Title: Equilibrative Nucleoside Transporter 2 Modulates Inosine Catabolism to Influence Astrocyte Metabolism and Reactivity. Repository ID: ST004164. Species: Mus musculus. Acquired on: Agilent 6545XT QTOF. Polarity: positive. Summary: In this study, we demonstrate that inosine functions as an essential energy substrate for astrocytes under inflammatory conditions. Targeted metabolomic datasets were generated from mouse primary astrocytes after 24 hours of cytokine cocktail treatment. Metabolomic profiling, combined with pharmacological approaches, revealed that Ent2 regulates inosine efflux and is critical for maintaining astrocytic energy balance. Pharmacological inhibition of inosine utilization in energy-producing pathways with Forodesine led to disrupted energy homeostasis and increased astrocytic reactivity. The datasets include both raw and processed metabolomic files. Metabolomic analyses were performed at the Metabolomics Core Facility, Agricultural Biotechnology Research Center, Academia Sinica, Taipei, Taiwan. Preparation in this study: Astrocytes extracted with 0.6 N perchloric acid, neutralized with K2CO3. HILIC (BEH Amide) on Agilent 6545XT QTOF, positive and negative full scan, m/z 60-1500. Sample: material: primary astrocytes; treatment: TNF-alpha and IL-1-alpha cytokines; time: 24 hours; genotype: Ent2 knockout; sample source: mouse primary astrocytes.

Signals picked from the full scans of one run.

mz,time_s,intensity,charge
316.981,169,1.0e3,-
225.131,169,5.9e2,-
147.044,169,4.5e2,-
115.087,169,3.9e2,-
208.181,169,3.4e2,-
132.076,169,3.4e2,-
142.142,169,3.3e2,-
296.244,169,2.9e2,-
201.159,169,1.2e3,-
85.028,169,4.8e2,-
142.085,169,4.3e2,-
140.119,170,5.2e2,-
457.968,170,4.0e2,-
332.956,170,7.4e2,-
149.117,172,8.9e2,-
128.953,174,6.5e2,-
241.154,175,1.3e3,-
463.978,175,5.4e2,-
119.048,175,4.1e2,-
200.094,176,1.4e3,-
165.054,176,1.1e3,-
91.054,176,4.9e2,-
182.082,176,1.2e3,-
297.165,176,7.0e2,-
226.091,176,7.0e2,-
123.044,176,6.2e2,-
156.113,176,3.4e2,-
204.123,177,1.4e3,-
122.081,177,8.9e2,-
55.054,177,6.1e2,-
229.155,177,4.7e2,-
121.040,177,3.7e2,-
310.966,177,4.7e2,-
85.028,177,4.4e2,-
95.086,177,4.2e2,-
121.102,177,2.6e2,-
104.082,178,9.2e2,-
201.100,178,5.1e2,-
204.097,178,4.9e2,-
149.024,178,4.6e2,-
